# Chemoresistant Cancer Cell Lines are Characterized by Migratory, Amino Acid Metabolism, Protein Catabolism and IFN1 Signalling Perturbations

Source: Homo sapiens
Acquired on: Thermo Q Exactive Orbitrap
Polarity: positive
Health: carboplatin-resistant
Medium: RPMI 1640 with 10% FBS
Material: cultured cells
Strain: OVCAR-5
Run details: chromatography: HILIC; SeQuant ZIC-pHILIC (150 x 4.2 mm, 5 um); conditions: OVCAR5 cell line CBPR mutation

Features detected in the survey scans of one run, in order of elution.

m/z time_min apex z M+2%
372.0110 13.46 7.5e5 - -
255.1076 13.46 6.8e5 - -
212.1226 13.48 1.1e6 - -
146.9962 13.48 8.1e5 - -
203.0209 13.48 7.7e5 - -
386.1462 13.49 2.0e6 - -
100.1121 13.49 5.8e5 - -
203.0331 13.51 1.2e6 - -
225.0346 13.51 6.8e5 - -
212.0131 13.51 6.1e5 - -
204.0973 13.51 5.7e5 - -
415.1437 13.52 1.7e6 - -
89.1074 13.52 7.0e5 - -
416.1392 13.52 6.0e5 - -
383.2173 13.52 5.8e5 - -
204.0869 13.54 1.7e6 - -
761.1921 13.56 1.3e6 1 -
292.1028 13.56 1.3e6 - -
174.0333 13.56 1.2e6 - -
381.1003 13.56 1.1e6 - -
127.0390 13.57 3.3e6 - -
244.0790 13.57 3.0e6 - -
219.0268 13.57 2.1e6 - -
132.0655 13.57 1.9e6 - -
85.0285 13.57 1.6e6 - -
384.1195 13.57 9.1e5 - -
340.7387 13.57 6.3e5 - -
280.1077 13.57 6.1e5 - -
163.0602 13.59 2.0e6 - -
428.0359 13.59 1.3e6 - -
675.1048 13.59 9.8e5 - -
542.0688 13.60 2.9e6 - -
332.0950 13.60 2.5e6 - -
348.0701 13.60 1.7e6 - -
950.8183 13.60 1.1e6 - -
386.1183 13.60 1.1e6 - -
144.9602 13.60 9.9e5 - -
229.1182 13.60 6.7e5 - -
106.0864 13.62 1.4e6 - -
274.0923 13.62 1.3e6 - -
950.9330 13.62 1.1e6 - -
136.0620 13.62 9.8e5 - -
212.0621 13.62 8.5e5 - -
524.0574 13.63 8.8e5 - -
146.9683 13.63 8.3e5 - -
149.0232 13.63 8.1e5 - -
324.8656 13.63 7.1e5 - -
426.5869 13.63 6.3e5 - -
951.0422 13.65 9.3e5 - -
353.0751 13.66 1.6e6 - -
205.1183 13.66 1.6e6 - -
708.0797 13.66 1.2e6 - -
888.1407 13.66 7.7e5 - -
472.3760 13.66 7.4e5 - -
212.1762 13.66 6.8e5 - -
460.1554 13.69 2.4e6 - -
446.1600 13.69 2.0e6 - -
502.7110 13.69 1.5e6 - -
98.9840 13.69 1.2e6 - -
260.2212 13.69 1.2e6 - -
324.8257 13.69 8.5e5 - -
146.0813 13.71 1.2e6 - -
227.6769 13.71 1.0e6 - -
227.1874 13.71 7.1e5 - -
258.0492 13.72 2.3e6 - -
504.7093 13.72 1.3e6 - -
469.1979 13.72 1.3e6 - -
160.1807 13.72 6.3e5 - -
296.0655 13.74 1.3e6 - -
261.1178 13.75 2.2e6 - -
283.1099 13.75 1.2e6 - -
86.0965 13.77 2.2e6 - -
290.2091 13.77 1.1e6 - -
205.0785 13.77 1.0e6 - -
166.0623 13.77 9.5e5 - -
168.0768 13.78 1.4e6 - -
405.2086 13.78 1.4e6 - -
361.0871 13.78 1.3e6 - -
363.0569 13.78 9.4e5 - -
491.1803 13.80 3.2e6 1 -
262.1032 13.80 2.9e6 - -
90.0550 13.80 2.0e6 - -
98.9812 13.80 7.7e5 - -
515.2126 13.81 2.1e6 - -
340.2810 13.81 1.1e6 - -
235.9255 13.81 9.4e5 - -
221.0184 13.83 2.2e6 - -
98.9844 13.83 2.1e6 - -
336.0875 13.83 1.7e6 - -
447.1783 13.83 1.0e6 - -
92.0583 13.83 8.8e5 - -
100.1123 13.83 7.5e5 - -
302.0741 13.84 3.5e6 - -
165.0757 13.84 2.6e6 - -
86.0965 13.84 2.0e6 - -
361.0582 13.84 1.9e6 - -
129.0546 13.84 1.8e6 - -
147.0651 13.84 1.5e6 - -
103.9589 13.84 7.5e5 - -
104.1099 13.84 5.8e5 - -
174.0333 13.86 9.7e5 - -
288.2533 13.86 8.7e5 - -
246.0942 13.86 6.5e5 - -
194.0845 13.86 6.4e5 - -
258.1544 13.87 3.0e6 - -
416.1561 13.87 2.2e6 - -
227.0505 13.87 1.0e6 - -
200.1132 13.89 3.5e6 - -
111.0442 13.89 8.6e5 - -
147.0223 13.90 1.5e6 - -
391.2842 13.92 6.9e5 - -
145.0011 13.93 1.7e6 - -
164.9814 13.93 6.2e5 - -
144.9921 13.95 2.2e6 - -
288.1761 13.96 6.9e5 - -
291.1187 13.96 6.2e5 - -
148.0605 13.96 5.8e5 - -
134.0812 13.98 1.3e6 - -
146.9926 13.98 1.2e6 - -
500.7133 13.98 5.9e5 - -
327.8466 13.99 9.3e5 - -
257.1507 13.99 6.2e5 - -
146.9898 14.01 8.9e5 - -
632.8473 14.03 6.1e5 - -
144.9634 14.04 2.0e6 - -
146.9611 14.04 9.6e5 - -
144.9978 14.06 2.0e6 - -
146.9683 14.06 1.4e6 - -
251.1239 14.06 7.9e5 - -
104.9590 14.06 5.5e5 - -
306.0618 14.07 2.5e6 - -
144.9367 14.07 1.0e6 - -
233.0632 14.07 9.5e5 - -
188.1757 14.09 3.2e6 - -
144.9728 14.09 2.7e6 - -
202.0687 14.09 2.5e6 - -
285.8169 14.09 8.9e5 - -
177.0695 14.09 7.3e5 - -
174.0874 14.10 3.5e6 - -
145.0270 14.10 8.8e5 - -
175.1191 14.10 8.1e5 - -
131.9618 14.10 6.9e5 - -
244.2021 14.10 6.2e5 - -
716.8287 14.10 5.6e5 - -
341.1013 14.12 2.1e6 - -
220.0816 14.12 2.0e6 - -
362.2411 14.12 1.6e6 2 -
146.1653 14.12 1.4e6 - -
402.1440 14.12 1.0e6 - -
95.0605 14.12 9.4e5 - -
252.1077 14.12 9.2e5 - -
171.0960 14.12 8.9e5 - -
335.0947 14.12 7.9e5 - -
149.0233 14.12 6.9e5 - -
273.0407 14.12 6.7e5 - -
340.2167 14.12 6.6e5 - -
322.8276 14.12 6.2e5 - -
153.8598 14.12 5.8e5 - -
144.9941 14.13 2.7e6 - -
145.0011 14.13 1.9e6 - -
144.9666 14.13 1.8e6 - -
263.0739 14.13 1.7e6 - -
276.7279 14.13 1.5e6 - -
210.8988 14.13 1.3e6 - -
145.0298 14.13 1.0e6 - -
502.7116 14.13 9.3e5 - -
147.0006 14.13 7.7e5 - -
414.7810 14.13 6.4e5 - -
171.1490 14.13 6.2e5 - -
238.9146 14.15 1.2e6 - -
132.0577 14.16 2.7e6 - -
178.0863 14.16 1.0e6 - -
212.8973 14.16 9.8e5 - -
277.2294 14.16 9.4e5 - -
431.9346 14.16 7.8e5 - -
144.9350 14.16 7.1e5 - -
331.7564 14.16 5.9e5 - -
328.0438 14.18 6.5e5 - -
402.8822 14.18 5.9e5 - -
352.2531 14.19 1.7e6 - -
145.0057 14.19 1.1e6 - -
133.0630 14.21 2.1e6 - -
372.0107 14.21 2.1e6 - -
464.8361 14.21 7.7e5 - -
370.0128 14.22 3.4e6 - -
343.1516 14.22 3.3e6 - -
274.9102 14.22 1.9e6 - -
526.8827 14.22 1.0e6 - -
235.0138 14.22 9.8e5 - -
561.8934 14.22 9.2e5 - -
563.8916 14.22 8.1e5 - -
236.0726 14.22 7.9e5 - -
343.3063 14.22 7.0e5 - -
414.1414 14.22 6.8e5 - -
464.8827 14.22 5.9e5 - -
154.0476 14.24 3.5e6 - -
131.3106 14.24 1.4e6 - -
281.9932 14.24 1.1e6 - -
318.8998 14.25 1.7e6 - -
282.1194 14.25 1.4e6 - -
